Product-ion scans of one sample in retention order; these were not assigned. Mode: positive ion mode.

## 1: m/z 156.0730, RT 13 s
small (<8%): 112.0431; 111.0710; 95.0541; 83.0545; 128.0188; 110.0018; 111.0499
large (>33%): 156.0728; 110.0661

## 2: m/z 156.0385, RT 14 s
small (<8%): 95.0597; 139.0412; 83.0517; 111.0448
medium (8-33%): 156.0386
large (>33%): 110.0661

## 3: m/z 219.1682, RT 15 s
small (<8%): 145.1010
medium (8-33%): 219.1675
large (>33%): 144.0975

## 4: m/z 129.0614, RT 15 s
small (<8%): 84.0745; 84.0360; 100.0314; 123.0857
medium (8-33%): 83.0536
large (>33%): 129.0611

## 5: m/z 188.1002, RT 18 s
small (<8%): 130.0438; 102.0847; 114.0486; 158.0717; 142.0755; 169.0590; 127.0822; 85.0562; 85.0788; 160.1021; 131.0481; 84.0378; 143.1121; 177.9747; 126.9954
medium (8-33%): 84.0748; 144.1084; 126.0866
large (>33%): 188.1001

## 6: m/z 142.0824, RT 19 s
small (<8%): 140.0385; 140.0068; 131.9705
medium (8-33%): 96.0743
large (>33%): 142.0820

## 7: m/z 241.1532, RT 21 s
small (<8%): 196.0833; 179.0774; 222.0969; 182.0795; 197.1760; 165.0557; 144.0934; 166.0638; 223.1136; 193.9316; 170.0956; 120.9977; 181.9558; 128.1021; 147.0390; 213.1610; 127.0245; 152.9817; 217.0128; 126.0632; 178.0437; 180.0787; 190.0265
large (>33%): 241.1532

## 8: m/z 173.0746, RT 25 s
small (<8%): 150.0075; 136.9261
medium (8-33%): 154.9356; 161.0270; 121.0296; 155.0488; 128.0457; 111.9984
large (>33%): 173.0754

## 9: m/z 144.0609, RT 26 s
small (<8%): 86.0534; 102.0467; 126.0521; 116.0707
medium (8-33%): 98.0542
large (>33%): 144.0607

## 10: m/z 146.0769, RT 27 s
small (<8%): 96.9876; 99.0397; 102.9637; 129.0121
medium (8-33%): 128.0683
large (>33%): 86.0541; 146.0774

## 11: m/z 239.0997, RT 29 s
large (>33%): 223.1057; 239.0962; 217.0331; 195.1073; 223.0704; 211.9431; 128.9467; 133.0798; 206.9333; 154.9366; 188.9210; 176.1043; 216.9193; 221.0835; 142.9325; 159.0424; 194.9284

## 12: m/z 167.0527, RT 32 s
small (<8%): 84.9529; 140.9461; 146.9715
medium (8-33%): 151.0703; 124.0456; 148.0343; 102.9646; 143.9901; 162.0087
large (>33%): 167.0538

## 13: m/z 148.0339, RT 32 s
medium (8-33%): 120.0364; 105.0217
large (>33%): 148.0358

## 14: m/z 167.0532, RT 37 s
small (<8%): 121.0790; 149.0567; 110.0308; 84.9548; 111.0304; 137.0234
large (>33%): 167.0532; 120.0755

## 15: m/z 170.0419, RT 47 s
small (<8%): 152.9326; 125.0454; 143.0486; 94.0199; 143.9957; 130.0021
large (>33%): 170.0427; 95.0057; 124.0338; 152.0303

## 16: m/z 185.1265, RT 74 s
small (<8%): 84.9510; 116.9473; 127.0845; 128.9429; 149.9753; 128.0755; 161.9632; 130.9660; 146.9418; 160.9041; 131.9688; 126.9465; 146.9639; 162.0137
medium (8-33%): 125.1015; 143.1161
large (>33%): 185.1253; 126.0861

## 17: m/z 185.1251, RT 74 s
small (<8%): 142.9583; 127.0912; 126.1105; 156.9556; 146.9516; 159.9648; 151.1018; 167.1146
medium (8-33%): 125.1014; 143.1134
large (>33%): 185.1243; 126.0860

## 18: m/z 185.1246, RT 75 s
small (<8%): 145.9251; 178.9803; 102.9636; 114.9516; 179.9563; 167.1090
medium (8-33%): 100.0672; 143.1129; 125.1014; 163.9353; 127.0411; 125.0159; 127.0886; 181.0121
large (>33%): 185.1263; 126.0859

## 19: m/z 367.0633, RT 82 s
small (<8%): 217.0311; 191.0331; 305.9584; 235.9430; 337.8487; 364.2769
medium (8-33%): 199.0165; 206.9149; 200.0176; 318.9866; 307.9755
large (>33%): 365.1377

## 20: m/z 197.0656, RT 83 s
small (<8%): 153.0506; 141.1348; 141.0437; 135.9336; 154.9587; 158.0439
medium (8-33%): 140.0511; 140.0386; 182.0379; 172.9412; 142.9659; 98.9808
large (>33%): 197.0631

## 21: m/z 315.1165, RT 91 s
small (<8%): 308.8863; 105.0281; 258.0740; 311.9491; 218.8658; 192.0416; 263.0616; 139.0340; 241.0004; 252.8824; 242.9818; 241.9619; 292.9012; 241.0360; 251.9810
medium (8-33%): 150.0583
large (>33%): 149.0555

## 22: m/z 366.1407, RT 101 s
large (>33%): 366.1426; 244.9733; 220.8703; 230.9553; 302.0240; 309.2407; 315.0195; 309.9008; 277.0586; 245.2271; 322.8611; 296.0327; 341.0776

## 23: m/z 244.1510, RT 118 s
small (<8%): 163.9345; 221.0764
medium (8-33%): 85.0205; 86.0890; 185.0719; 193.9947; 105.0287
large (>33%): 244.1531

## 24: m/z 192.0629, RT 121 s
small (<8%): 163.0552; 148.0589; 160.0401; 167.0545; 178.9920; 107.0835; 107.0387; 135.0377; 173.0730
medium (8-33%): 147.0588
large (>33%): 146.0551; 192.0638

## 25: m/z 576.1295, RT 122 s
small (<8%): 417.0835; 398.0710; 355.9656; 224.0023; 345.1090; 401.0750; 265.0467; 337.1134; 348.0345; 390.0791; 392.0721; 415.3817; 522.3022; 309.0943; 539.9905; 516.9887; 574.4845; 213.0455; 274.0212; 419.0461; 532.1367; 398.0301; 407.2180; 183.9951; 272.0437
medium (8-33%): 416.0832; 236.0202; 254.0291; 192.0289; 180.0625; 327.1040; 174.0201; 210.0534; 365.1384
large (>33%): 415.0813; 397.0707

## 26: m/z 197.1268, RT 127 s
small (<8%): 142.9646; 137.0666; 142.1202; 137.0897; 102.9396; 154.9313; 178.0611; 124.1084
medium (8-33%): 169.1320; 174.9728
large (>33%): 197.1243

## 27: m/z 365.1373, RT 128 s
small (<8%): 303.0787; 265.0202; 317.1005; 177.0512; 237.9680; 155.0636; 173.1246; 281.0857; 315.8824
medium (8-33%): 292.8956; 227.9294; 243.0946; 322.0243
large (>33%): 365.1389

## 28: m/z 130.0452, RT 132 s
small (<8%): 83.0501; 85.0197
large (>33%): 130.0440; 84.0392

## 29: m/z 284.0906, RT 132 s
medium (8-33%): 102.0496; 151.0411; 161.1306; 220.0457; 226.0624; 123.0513; 279.0701; 148.0536; 262.0767; 125.0052; 130.0466; 131.0387; 202.7773; 109.0561; 267.0449; 159.0353; 203.0371; 219.0400; 221.1059; 231.0982; 204.0334; 230.0455; 141.0623; 177.0455; 169.0556; 218.0522
large (>33%): 270.0715; 91.0454; 147.0726; 259.0746; 277.0826; 225.0705; 206.0480; 221.0480; 278.0803

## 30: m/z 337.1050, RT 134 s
small (<8%): 163.0506; 113.0152; 159.0220; 232.9374; 259.0325; 209.1540; 156.8832; 313.9384; 270.0318; 232.9663; 160.9898; 200.8558; 239.0118; 140.9896; 158.9283; 259.0582; 85.0249; 320.9860; 144.0418; 236.9325
medium (8-33%): 162.0509
large (>33%): 337.1044

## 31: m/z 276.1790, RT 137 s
small (<8%): 138.0604; 139.0132; 183.0190; 130.0811; 202.0070; 144.0986; 260.0954; 136.0750; 155.0355; 218.0384; 231.0518; 231.0217; 241.0973
medium (8-33%): 85.0232; 259.1078; 172.0948; 217.1101; 258.1862
large (>33%): 276.1791

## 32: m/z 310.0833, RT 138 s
small (<8%): 247.0729; 120.0087; 85.0147; 105.0285; 175.1212; 144.9815; 182.0240; 261.0813; 298.9391; 163.0019; 167.0912; 205.9749; 166.0860; 175.0983; 204.9755; 221.0069; 306.0121; 306.1086
medium (8-33%): 310.0816; 130.0473; 182.0459; 280.9945; 286.0240; 88.0307; 251.0908; 149.0562; 304.0082; 262.9868; 299.0111; 131.0443; 244.9722; 169.9939; 180.9918; 84.0395
large (>33%): 181.0409

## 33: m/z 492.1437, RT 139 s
small (<8%): 284.1302; 312.9167; 405.7498; 232.9846; 331.1756; 416.9089; 318.1159; 219.0563; 405.9449; 315.0936; 445.1352; 326.0393; 369.8577; 385.9900; 313.0658; 316.1480
medium (8-33%): 316.1100; 182.0641; 317.1209; 423.8922
large (>33%): 492.1469

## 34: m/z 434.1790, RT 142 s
small (<8%): 200.1128; 292.0158; 306.1302; 181.0834; 416.1125; 299.0694; 171.1095; 430.4696; 262.0148; 196.0470; 238.0661; 187.1045; 337.0993; 259.1481; 354.0881; 197.0799; 370.8401; 214.9779; 228.0107; 314.8941; 339.0624; 365.1321; 128.0119; 246.0279; 290.1335; 331.0643; 378.8076
medium (8-33%): 258.1488; 199.1091
large (>33%): 434.1802

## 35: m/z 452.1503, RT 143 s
small (<8%): 286.1427; 271.1661; 299.1575; 332.1537; 269.1463; 272.1628; 165.0985; 149.0761; 325.9236; 331.1806; 257.1386; 302.1501; 142.9342; 181.0328; 282.1615; 393.7383; 159.0178; 283.0938; 323.0915; 374.3528; 443.1064; 270.1176; 86.0884; 298.1492; 332.8864; 283.1642; 344.1043; 414.9631
medium (8-33%): 331.1305; 152.0854; 301.1695
large (>33%): 452.1506; 300.1660; 285.1400

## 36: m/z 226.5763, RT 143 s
small (<8%): 184.0877; 145.0500; 76.0181; 153.9939; 75.9925; 167.0475; 153.0909; 141.0738; 164.0078; 75.0036; 125.0279; 134.0553; 163.0415; 167.0655; 184.9580; 209.1955; 214.1270
medium (8-33%): 150.0853; 152.0865; 181.0370; 152.9869; 168.0990; 149.0804; 122.0182; 104.9967; 120.0773; 89.0380; 106.9804; 123.0286; 120.0057; 88.0309; 137.0544
large (>33%): 166.0652; 182.0432

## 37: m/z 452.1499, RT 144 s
small (<8%): 298.1534; 262.7928; 285.1831; 393.0486; 315.0829; 215.0776; 326.8752; 326.0575; 301.1833; 294.9214; 308.0423; 84.0743; 243.1433; 275.0883; 390.9841; 299.1225; 121.0832; 136.0691; 149.0556; 357.0798; 302.1530; 365.0358; 408.1178; 223.1695; 326.1981; 427.0683
medium (8-33%): 152.0863; 331.1324; 286.1426; 153.0918; 332.1369; 301.1624
large (>33%): 452.1503; 300.1644; 285.1436

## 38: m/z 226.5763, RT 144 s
medium (8-33%): 122.0230; 123.0270; 181.9551; 150.0901; 209.0659; 168.0914; 153.9947; 77.0137; 86.9834; 151.0916; 87.1210; 105.9293; 124.0226; 179.0662; 221.0548; 152.0827; 143.0095; 207.0581; 99.0379; 159.9616; 136.0687; 161.0114; 163.9362; 165.0882; 182.1812; 137.0661; 120.0778; 169.1065
large (>33%): 166.0649; 182.0439; 181.0366

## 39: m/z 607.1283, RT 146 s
small (<8%): 271.0244; 502.0582; 511.9940; 294.0085; 297.0250; 343.1156; 290.0610; 339.1104; 379.0037; 83.0139; 267.1110; 336.1204; 363.0001; 228.1633; 570.8703; 207.0976; 523.0467; 429.1141; 444.2509; 491.9016; 312.0727
medium (8-33%): 338.1045; 293.0170
large (>33%): 337.1033

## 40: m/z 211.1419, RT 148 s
small (<8%): 87.0395; 158.9875; 171.9922; 175.0952; 182.0496; 198.0247; 151.0454; 193.1333
medium (8-33%): 183.1526; 189.0512; 138.1221; 195.1148; 147.1208; 162.0061
large (>33%): 211.1415

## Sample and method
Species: Homo sapiens
Mass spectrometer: maXis
Clinical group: healthy
Material: urine
Dataset: DrugMetabolism
